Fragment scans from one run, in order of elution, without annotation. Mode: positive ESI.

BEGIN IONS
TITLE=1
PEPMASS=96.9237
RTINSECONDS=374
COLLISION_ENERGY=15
60.4652 999
63.7691 404
94.7874 246
END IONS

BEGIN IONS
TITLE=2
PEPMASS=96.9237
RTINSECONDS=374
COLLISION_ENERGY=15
81.6516 999
END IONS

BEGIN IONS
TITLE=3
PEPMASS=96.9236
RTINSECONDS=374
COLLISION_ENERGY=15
55.0592 844
55.5011 494
69.7026 625
81.2119 527
84.8073 999
END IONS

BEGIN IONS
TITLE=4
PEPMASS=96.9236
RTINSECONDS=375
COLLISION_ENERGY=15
60.8771 999
END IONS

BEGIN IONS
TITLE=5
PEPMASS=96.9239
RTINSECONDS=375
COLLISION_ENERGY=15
78.9011 999
END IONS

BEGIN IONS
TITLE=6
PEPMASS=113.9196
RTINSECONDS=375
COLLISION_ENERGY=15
114.1984 999
END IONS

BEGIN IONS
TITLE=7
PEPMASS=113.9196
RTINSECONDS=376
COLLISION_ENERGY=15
57.7854 999
END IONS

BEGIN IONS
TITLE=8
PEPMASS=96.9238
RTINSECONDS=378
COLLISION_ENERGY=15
54.1936 406
70.0602 853
73.7717 581
75.4573 609
77.2835 438
89.9199 463
92.3282 999
END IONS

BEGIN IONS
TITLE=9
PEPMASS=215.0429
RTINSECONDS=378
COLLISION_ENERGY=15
71.0736 328
112.8724 686
116.8882 507
132.8508 298
155.0096 999
215.0425 939
END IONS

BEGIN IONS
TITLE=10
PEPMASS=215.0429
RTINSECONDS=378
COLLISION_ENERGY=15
118.8740 347
130.8707 395
132.9436 479
176.8683 999
196.8878 624
200.9698 375
END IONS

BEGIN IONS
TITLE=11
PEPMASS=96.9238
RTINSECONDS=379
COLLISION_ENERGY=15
53.9430 999
65.6531 772
80.9409 726
81.4369 863
86.2514 863
END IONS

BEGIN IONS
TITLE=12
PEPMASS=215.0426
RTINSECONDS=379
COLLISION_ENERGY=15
72.9100 378
86.9661 416
118.8755 189
128.9100 378
136.8744 194
136.8785 999
215.0417 428
END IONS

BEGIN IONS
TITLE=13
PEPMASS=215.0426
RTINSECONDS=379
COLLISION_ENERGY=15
94.0286 999
112.9484 403
118.0234 298
136.8706 386
137.0303 333
140.8602 508
172.9876 403
173.9001 859
END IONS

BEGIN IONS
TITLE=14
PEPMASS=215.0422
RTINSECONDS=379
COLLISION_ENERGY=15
55.9886 605
94.9199 605
118.8768 848
136.8757 515
139.8661 999
140.8575 726
140.9588 693
143.9367 575
206.8331 575
215.0413 496
END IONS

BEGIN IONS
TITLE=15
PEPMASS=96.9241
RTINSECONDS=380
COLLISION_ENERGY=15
55.8616 999
END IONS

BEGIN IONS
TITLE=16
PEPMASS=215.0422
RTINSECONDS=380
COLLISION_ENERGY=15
130.0166 296
136.8791 686
154.0093 178
188.1713 152
215.0424 999
END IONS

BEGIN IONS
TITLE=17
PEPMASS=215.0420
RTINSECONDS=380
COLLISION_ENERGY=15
118.8764 288
128.9722 171
131.0920 999
133.8725 153
135.8757 171
136.8792 225
138.1154 756
138.8974 162
160.8042 153
185.9654 702
END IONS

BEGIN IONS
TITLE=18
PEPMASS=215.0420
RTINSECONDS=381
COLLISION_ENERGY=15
140.8550 519
146.8434 246
148.8971 298
152.9592 441
199.0350 221
215.0427 999
END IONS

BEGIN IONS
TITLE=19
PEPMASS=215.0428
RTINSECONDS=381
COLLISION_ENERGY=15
62.0713 343
103.1161 802
134.8898 999
136.8779 242
140.8573 288
145.9963 318
146.8420 242
158.8879 696
173.0146 212
204.0016 212
END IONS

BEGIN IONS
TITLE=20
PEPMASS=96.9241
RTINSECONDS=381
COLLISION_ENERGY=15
80.5518 999
END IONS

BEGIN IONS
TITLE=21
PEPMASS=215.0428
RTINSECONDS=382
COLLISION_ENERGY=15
99.0020 351
118.8772 203
136.8766 240
136.8844 405
144.9417 270
146.0157 446
215.0449 999
END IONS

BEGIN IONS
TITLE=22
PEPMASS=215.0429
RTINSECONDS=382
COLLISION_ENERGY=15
72.9593 752
101.8999 215
108.1412 183
113.0678 344
141.0565 247
142.0115 655
173.8755 999
174.2254 279
188.2215 301
215.0411 301
END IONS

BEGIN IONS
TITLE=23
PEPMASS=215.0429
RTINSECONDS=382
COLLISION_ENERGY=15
96.9580 299
118.8728 161
136.8690 230
136.8804 459
215.0433 999
END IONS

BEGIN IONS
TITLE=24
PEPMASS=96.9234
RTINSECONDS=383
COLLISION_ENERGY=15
58.1882 999
END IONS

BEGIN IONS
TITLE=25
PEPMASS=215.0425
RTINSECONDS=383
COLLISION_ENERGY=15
56.9431 674
108.9275 465
118.8770 722
136.8794 472
136.8839 636
166.9933 417
168.8200 561
172.9581 401
180.7923 915
215.0413 999
END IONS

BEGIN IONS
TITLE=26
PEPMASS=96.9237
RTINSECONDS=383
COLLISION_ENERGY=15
65.9662 999
END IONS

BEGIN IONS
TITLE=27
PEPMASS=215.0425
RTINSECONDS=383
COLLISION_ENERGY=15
71.9642 464
101.0809 666
131.8792 431
136.8811 999
176.9158 548
215.0427 313
END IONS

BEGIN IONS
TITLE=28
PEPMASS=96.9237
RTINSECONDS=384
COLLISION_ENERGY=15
71.8825 999
END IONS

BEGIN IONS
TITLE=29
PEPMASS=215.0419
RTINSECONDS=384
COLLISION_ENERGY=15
82.9461 261
89.8995 135
93.9923 228
102.8854 190
129.0214 230
148.0161 214
148.0300 253
156.1718 135
177.9019 246
215.0437 999
END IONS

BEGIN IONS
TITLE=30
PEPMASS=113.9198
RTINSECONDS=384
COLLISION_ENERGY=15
113.9226 999
END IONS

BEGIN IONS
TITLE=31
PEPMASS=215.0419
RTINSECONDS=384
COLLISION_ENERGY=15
72.9107 485
118.8739 514
137.1417 271
140.8590 357
140.9563 282
154.8812 314
176.8600 614
200.9714 257
205.1126 271
215.0405 999
END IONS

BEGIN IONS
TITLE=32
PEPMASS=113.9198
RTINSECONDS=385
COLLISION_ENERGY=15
83.1441 999
END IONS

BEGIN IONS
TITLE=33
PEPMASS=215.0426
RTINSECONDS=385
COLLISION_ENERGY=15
106.0277 458
114.0391 223
116.8870 329
136.8746 333
136.8788 296
137.9270 294
138.9311 341
155.0130 165
206.9376 317
215.0417 999
END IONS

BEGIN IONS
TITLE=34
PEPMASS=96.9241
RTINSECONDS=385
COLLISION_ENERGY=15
80.3674 548
84.6337 999
END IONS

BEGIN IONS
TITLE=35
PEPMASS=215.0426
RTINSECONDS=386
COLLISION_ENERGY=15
99.0683 367
127.0287 591
136.8767 568
136.9193 367
137.9089 999
144.0346 306
215.0413 938
END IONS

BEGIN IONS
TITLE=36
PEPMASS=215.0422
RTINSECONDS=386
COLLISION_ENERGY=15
109.0437 433
124.8486 180
130.8773 480
140.9588 243
146.9704 275
158.8560 307
176.0374 291
180.0148 252
199.1665 330
215.0401 999
END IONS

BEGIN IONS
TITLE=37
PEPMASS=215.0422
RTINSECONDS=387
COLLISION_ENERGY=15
77.0095 406
127.0238 779
136.8792 287
215.0424 999
END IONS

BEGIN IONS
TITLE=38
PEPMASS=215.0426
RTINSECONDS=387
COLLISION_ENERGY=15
116.8854 483
131.9180 533
134.8607 633
140.8598 849
155.0119 483
158.8522 583
170.0312 549
172.1835 466
173.8708 483
215.0409 999
END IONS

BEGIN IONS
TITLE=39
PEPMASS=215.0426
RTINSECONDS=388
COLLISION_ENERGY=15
96.0435 714
110.9994 317
113.9234 507
133.8771 507
136.8690 396
136.8790 999
END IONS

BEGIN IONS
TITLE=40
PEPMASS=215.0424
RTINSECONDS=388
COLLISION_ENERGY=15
72.0894 362
72.9582 293
118.8738 913
142.9794 396
143.0168 327
143.1620 758
155.0117 517
178.9062 413
191.8581 517
202.9257 999
END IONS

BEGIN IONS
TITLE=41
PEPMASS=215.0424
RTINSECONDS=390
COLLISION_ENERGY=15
77.0093 172
116.8859 236
117.9608 181
118.8778 183
119.0151 290
215.0439 999
END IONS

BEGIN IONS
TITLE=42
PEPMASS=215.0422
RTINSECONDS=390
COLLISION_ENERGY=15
109.9402 447
132.0303 400
135.8738 467
136.8792 749
138.8690 999
147.1135 450
147.9658 475
158.8618 549
200.9690 649
215.0401 824
END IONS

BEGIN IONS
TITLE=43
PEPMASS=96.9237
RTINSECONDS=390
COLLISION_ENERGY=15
81.3325 999
END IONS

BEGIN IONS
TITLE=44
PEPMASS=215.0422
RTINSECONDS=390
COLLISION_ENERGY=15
118.8739 468
119.1373 383
136.8707 489
136.8792 531
140.8586 361
141.0134 999
155.0089 638
158.8584 425
161.0199 361
215.0387 706
END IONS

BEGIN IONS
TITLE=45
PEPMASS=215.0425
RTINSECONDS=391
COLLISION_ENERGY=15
72.9094 313
114.1408 999
115.9110 518
118.8741 180
136.1316 409
161.8618 180
192.1620 180
195.9299 409
212.9422 205
215.0428 987
END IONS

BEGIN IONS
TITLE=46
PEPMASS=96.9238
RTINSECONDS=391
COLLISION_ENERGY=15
52.0563 999
65.4287 389
END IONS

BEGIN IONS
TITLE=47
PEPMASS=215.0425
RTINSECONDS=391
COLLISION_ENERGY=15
98.9173 501
118.8740 846
173.0392 848
180.0564 999
215.0439 495
END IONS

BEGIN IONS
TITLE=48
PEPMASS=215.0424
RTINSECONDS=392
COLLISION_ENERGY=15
70.8765 759
72.9090 808
133.0284 527
135.8765 711
140.8576 789
158.8605 816
162.0270 577
176.8455 999
212.8390 605
215.0412 712
END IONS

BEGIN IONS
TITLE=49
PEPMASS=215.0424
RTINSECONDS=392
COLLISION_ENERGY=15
118.8735 914
118.8785 259
143.0158 97
148.0124 187
175.0772 206
215.0416 999
END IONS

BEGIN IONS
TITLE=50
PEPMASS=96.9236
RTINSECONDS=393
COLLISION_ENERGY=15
83.3570 999
END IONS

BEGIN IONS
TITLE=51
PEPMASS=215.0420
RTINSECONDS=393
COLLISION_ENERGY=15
118.0059 147
118.8703 147
127.9894 96
136.0557 109
158.8605 186
184.0383 256
184.8973 133
200.9659 109
215.0381 999
END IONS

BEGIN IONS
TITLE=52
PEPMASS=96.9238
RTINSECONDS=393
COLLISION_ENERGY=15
80.2694 999
END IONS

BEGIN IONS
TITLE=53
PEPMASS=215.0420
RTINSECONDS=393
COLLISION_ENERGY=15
111.0027 168
118.8737 97
122.8763 84
138.8659 214
148.1693 63
215.0435 999
END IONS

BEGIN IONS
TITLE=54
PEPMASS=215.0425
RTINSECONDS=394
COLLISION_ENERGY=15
127.0360 560
144.0216 530
160.0166 636
174.9269 394
181.1585 470
185.9807 348
186.9801 485
189.8893 470
215.0387 999
215.0438 630
END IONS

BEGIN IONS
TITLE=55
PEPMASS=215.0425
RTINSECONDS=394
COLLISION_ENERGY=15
118.8764 224
128.9954 121
170.9674 207
171.0242 207
188.9983 146
200.9679 310
215.0415 999
END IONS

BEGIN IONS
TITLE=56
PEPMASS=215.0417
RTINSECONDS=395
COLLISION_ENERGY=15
67.0100 202
76.0367 174
83.0716 220
106.9615 152
107.8537 152
112.9117 174
131.8490 263
133.8750 179
143.9987 137
215.0429 999
END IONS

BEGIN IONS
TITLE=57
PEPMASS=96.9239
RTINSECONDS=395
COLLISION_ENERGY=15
70.4100 999
END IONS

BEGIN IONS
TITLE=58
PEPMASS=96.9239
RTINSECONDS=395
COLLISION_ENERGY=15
78.1111 999
END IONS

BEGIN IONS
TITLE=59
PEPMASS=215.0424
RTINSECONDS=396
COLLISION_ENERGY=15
90.8965 407
91.0199 518
95.9044 999
124.9023 629
136.8678 592
142.1018 981
160.9210 740
176.8949 426
184.8560 759
197.0564 611
END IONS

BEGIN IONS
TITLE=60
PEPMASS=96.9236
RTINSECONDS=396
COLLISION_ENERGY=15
53.2351 999
57.9798 372
66.5446 451
END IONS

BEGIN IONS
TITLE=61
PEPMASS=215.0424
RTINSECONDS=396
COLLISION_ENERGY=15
118.8761 183
158.8522 168
161.0659 213
203.0617 137
205.7610 160
215.0453 999
END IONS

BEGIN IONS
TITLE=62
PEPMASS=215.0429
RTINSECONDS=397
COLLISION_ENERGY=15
72.0884 571
93.9840 482
105.0184 767
117.8789 464
138.9630 642
156.9247 446
168.0057 678
170.0628 999
184.0513 482
215.0439 488
END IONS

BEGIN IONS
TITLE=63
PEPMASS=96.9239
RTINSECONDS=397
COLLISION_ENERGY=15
71.9253 999
72.2240 655
END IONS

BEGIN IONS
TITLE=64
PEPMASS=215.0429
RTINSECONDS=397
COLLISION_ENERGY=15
85.9723 130
107.9005 174
115.0080 155
136.8792 118
144.0263 292
155.0073 105
174.0195 118
200.9659 77
200.9702 260
215.0422 999
END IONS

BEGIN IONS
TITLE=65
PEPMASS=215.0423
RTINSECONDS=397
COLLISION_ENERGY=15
55.0106 323
86.0494 337
97.1281 337
116.1469 471
118.8739 419
142.0223 999
165.1784 326
168.1219 303
190.7933 270
215.0419 640
END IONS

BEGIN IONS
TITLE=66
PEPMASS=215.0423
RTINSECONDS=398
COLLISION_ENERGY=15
118.8750 464
133.8766 375
134.1043 999
136.8778 571
202.0023 268
215.0397 805
END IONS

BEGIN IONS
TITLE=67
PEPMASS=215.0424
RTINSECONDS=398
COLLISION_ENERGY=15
118.8763 232
119.9245 184
136.9885 310
170.8437 116
174.8722 147
186.8099 163
215.0431 999
END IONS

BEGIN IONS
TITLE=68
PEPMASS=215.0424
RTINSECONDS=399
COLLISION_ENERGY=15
118.8748 454
136.8810 999
213.0091 969
215.0411 484
END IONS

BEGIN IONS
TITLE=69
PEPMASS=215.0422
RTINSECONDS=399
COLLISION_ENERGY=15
102.8879 444
110.9759 222
118.0201 323
118.8764 192
140.8586 394
172.0338 202
172.9831 434
190.9433 515
203.7942 394
215.0424 999
END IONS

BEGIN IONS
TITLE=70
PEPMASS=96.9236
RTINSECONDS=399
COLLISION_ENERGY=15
52.2268 999
END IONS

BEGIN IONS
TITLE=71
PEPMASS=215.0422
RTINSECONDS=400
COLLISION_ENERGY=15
80.0151 659
118.8764 500
140.9563 631
173.0408 999
215.0395 318
END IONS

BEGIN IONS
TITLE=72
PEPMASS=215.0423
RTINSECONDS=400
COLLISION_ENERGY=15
99.0064 213
99.1389 179
118.0201 248
122.9641 461
125.8848 999
133.9196 205
136.8796 658
200.9685 230
215.0422 933
215.0461 378
END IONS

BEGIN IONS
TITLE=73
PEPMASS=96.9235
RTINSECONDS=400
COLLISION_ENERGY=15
53.3872 999
82.2626 919
END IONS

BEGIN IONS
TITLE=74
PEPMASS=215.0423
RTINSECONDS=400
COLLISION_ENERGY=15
108.0275 825
118.8731 999
136.8966 890
END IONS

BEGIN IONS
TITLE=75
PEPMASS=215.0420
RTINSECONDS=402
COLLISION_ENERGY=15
93.1236 338
97.0786 342
111.0403 999
115.9168 315
118.1119 329
136.8787 841
160.8817 486
189.7805 776
205.7641 802
215.0443 644
END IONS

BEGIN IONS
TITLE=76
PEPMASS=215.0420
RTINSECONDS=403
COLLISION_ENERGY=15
116.8893 571
118.8737 999
138.9295 709
END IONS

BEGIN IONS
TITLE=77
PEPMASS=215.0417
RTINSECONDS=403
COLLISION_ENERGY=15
52.0121 305
101.0141 245
118.1532 999
128.8453 237
138.8758 440
140.8550 330
151.1448 372
173.0165 415
177.9049 237
215.0446 588
END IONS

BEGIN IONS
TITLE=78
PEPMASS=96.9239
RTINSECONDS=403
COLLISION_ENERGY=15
62.7376 999
END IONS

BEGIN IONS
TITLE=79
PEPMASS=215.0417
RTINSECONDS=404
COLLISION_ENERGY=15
51.9711 221
84.0596 774
90.8698 187
114.9144 221
116.8834 225
145.9361 337
152.9311 824
211.8837 612
215.0426 999
END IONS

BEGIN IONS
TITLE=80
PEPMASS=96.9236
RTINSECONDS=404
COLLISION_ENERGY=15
59.9779 638
62.2175 638
82.6599 416
83.1653 500
85.4660 999
91.6470 916
94.9374 916
END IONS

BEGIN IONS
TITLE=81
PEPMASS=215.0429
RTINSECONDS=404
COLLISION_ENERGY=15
85.9866 999
91.0186 541
112.9499 971
118.8751 735
172.8460 333
183.0284 236
215.0423 542
END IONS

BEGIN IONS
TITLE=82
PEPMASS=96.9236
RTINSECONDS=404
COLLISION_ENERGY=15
70.2963 999
END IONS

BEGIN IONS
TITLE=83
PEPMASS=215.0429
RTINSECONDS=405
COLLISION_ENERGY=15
88.0443 212
118.8696 184
118.8748 316
136.8771 999
156.8647 728
215.0459 485
END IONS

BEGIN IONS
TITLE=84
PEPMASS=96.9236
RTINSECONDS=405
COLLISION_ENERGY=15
58.3300 216
58.8872 225
61.0204 171
67.3780 180
72.6163 269
79.1186 297
87.5515 189
89.4732 261
90.3066 999
95.2507 225
END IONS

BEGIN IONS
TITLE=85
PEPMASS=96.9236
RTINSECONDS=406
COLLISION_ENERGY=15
50.3246 327
57.5784 999
59.3591 615
61.9251 420
64.6001 307
75.2322 442
76.0913 288
81.1155 557
82.8403 365
END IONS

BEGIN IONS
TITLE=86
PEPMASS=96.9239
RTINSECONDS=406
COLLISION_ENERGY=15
50.6672 233
58.7382 999
61.9526 250
63.1383 250
66.5000 250
71.9994 383
77.6218 982
END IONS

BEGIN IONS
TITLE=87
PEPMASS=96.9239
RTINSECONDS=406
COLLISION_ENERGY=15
81.9065 999
END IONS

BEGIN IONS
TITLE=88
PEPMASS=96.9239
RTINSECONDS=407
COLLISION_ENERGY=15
51.1553 559
58.3589 340
63.3982 999
64.6594 875
69.9667 779
75.3871 919
75.5028 280
76.6779 360
76.8742 454
END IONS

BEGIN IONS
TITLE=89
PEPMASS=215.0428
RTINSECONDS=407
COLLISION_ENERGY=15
72.9085 172
112.9471 351
113.9187 185
118.8763 192
121.9153 241
136.8817 193
140.8576 999
157.1743 214
209.9890 200
215.0412 730
END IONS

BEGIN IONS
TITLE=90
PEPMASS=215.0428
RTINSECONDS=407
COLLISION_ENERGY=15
115.8957 421
131.8792 606
136.8777 279
150.8531 999
END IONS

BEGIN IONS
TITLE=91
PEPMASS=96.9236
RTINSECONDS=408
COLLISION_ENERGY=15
59.0808 999
72.9004 772
80.9935 954
91.9239 999
END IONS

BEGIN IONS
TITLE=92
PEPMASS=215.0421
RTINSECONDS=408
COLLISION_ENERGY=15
86.9263 466
90.8685 932
117.9146 466
118.8721 999
130.9852 500
141.0158 966
170.0318 833
215.0424 633
END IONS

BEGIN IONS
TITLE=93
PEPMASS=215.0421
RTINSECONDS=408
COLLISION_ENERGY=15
93.3832 228
136.8690 253
136.8788 999
203.7312 190
215.0444 215
END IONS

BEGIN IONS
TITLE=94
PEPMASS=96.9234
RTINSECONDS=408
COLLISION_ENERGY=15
53.5515 862
65.7977 442
66.9764 929
70.8751 454
75.0151 795
82.7592 650
85.3455 999
86.5468 340
93.5918 363
END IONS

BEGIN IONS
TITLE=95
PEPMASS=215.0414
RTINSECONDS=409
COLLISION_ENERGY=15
80.9716 292
90.9122 553
118.8740 999
134.0434 244
140.9578 292
166.8668 261
END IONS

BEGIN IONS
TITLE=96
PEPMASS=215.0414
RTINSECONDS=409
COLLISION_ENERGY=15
77.0095 454
118.8753 954
131.0201 999
131.8716 772
133.8816 363
140.9549 363
215.0390 977
END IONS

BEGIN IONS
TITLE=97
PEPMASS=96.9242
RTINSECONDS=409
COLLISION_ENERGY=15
58.5320 384
65.7154 410
77.7992 435
78.8648 768
80.4810 614
86.4432 999
92.2884 458
END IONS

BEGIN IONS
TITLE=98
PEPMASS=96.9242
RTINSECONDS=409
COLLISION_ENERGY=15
61.1904 999
70.5200 562
END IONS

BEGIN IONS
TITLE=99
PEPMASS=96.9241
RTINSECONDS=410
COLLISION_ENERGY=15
54.9904 169
55.5124 494
67.1412 229
68.4292 226
75.2033 578
82.5297 217
85.0248 999
89.7958 217
92.2322 193
END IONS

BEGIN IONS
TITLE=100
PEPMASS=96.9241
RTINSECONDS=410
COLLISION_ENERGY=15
58.8333 565
69.1111 912
69.1712 326
70.5351 543
78.3147 999
END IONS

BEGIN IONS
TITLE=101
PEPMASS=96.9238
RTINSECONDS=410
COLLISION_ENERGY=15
50.7287 215
56.5526 231
59.7558 999
60.1174 369
65.9077 353
70.2120 338
72.0949 307
83.7582 476
93.6979 722
END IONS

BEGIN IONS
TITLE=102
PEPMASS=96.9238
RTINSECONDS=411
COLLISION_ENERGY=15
87.2053 999
END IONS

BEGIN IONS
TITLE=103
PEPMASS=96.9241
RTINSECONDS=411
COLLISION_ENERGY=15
55.2472 999
56.4080 695
82.1194 608
84.4977 996
END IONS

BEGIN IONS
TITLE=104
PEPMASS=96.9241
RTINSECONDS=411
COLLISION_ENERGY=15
61.8466 999
END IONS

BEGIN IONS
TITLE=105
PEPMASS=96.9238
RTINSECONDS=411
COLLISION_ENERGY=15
51.0022 999
60.0852 645
78.8971 470
87.9572 799
END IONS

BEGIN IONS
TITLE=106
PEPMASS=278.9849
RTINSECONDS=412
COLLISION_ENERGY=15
92.0986 93
129.0210 82
134.0435 52
141.1685 72
153.0130 101
183.9674 58
194.8243 70
200.9698 999
221.8590 54
278.9851 845
END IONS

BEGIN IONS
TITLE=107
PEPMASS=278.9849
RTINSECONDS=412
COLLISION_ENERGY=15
77.0102 145
141.0158 122
172.7968 386
182.9648 112
198.8551 111
200.9681 999
201.9691 420
216.7713 208
220.1581 175
278.9851 742
END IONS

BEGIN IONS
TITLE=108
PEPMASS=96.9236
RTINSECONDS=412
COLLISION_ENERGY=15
51.7090 894
74.2567 473
78.6643 736
80.1990 841
84.0905 999
84.8866 447
86.6757 447
END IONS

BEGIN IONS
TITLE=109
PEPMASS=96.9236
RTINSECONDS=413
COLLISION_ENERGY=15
74.1461 999
END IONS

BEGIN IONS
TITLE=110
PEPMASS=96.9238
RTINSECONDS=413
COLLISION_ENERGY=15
53.5880 571
66.3609 828
66.7680 485
71.1057 999
82.2627 913
84.3913 562
88.3442 485
88.9673 628
94.0156 853
END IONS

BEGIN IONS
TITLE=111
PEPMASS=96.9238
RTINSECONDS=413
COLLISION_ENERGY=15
61.0449 999
84.7076 145
END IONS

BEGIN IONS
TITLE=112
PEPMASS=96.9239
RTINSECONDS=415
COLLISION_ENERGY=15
50.6425 999
END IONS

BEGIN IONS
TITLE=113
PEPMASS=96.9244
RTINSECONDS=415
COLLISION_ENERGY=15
55.7654 999
58.5230 538
59.2466 960
60.9677 749
64.9270 730
88.2069 577
88.8111 768
END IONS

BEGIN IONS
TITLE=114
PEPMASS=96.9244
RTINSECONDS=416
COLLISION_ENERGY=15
75.5403 548
86.2084 999
END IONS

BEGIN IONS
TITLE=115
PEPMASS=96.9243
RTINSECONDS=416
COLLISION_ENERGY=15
51.6647 240
58.9620 215
76.7768 999
82.1760 260
83.4807 316
83.7265 202
88.0337 544
91.5797 215
END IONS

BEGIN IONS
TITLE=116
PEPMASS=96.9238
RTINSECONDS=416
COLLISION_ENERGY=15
50.2100 500
55.6015 421
62.2421 916
63.7754 835
74.4850 728
75.1193 394
78.9906 999
90.6148 473
END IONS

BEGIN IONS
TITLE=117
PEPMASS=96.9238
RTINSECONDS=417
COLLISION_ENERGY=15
51.9672 288
55.7029 406
59.1534 491
63.3420 933
67.4315 660
70.9673 491
91.5408 390
94.1050 999
END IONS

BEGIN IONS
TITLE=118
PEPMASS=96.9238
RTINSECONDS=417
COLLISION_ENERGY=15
60.9840 999
END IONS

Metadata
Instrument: Waters SYNAPT G2-S
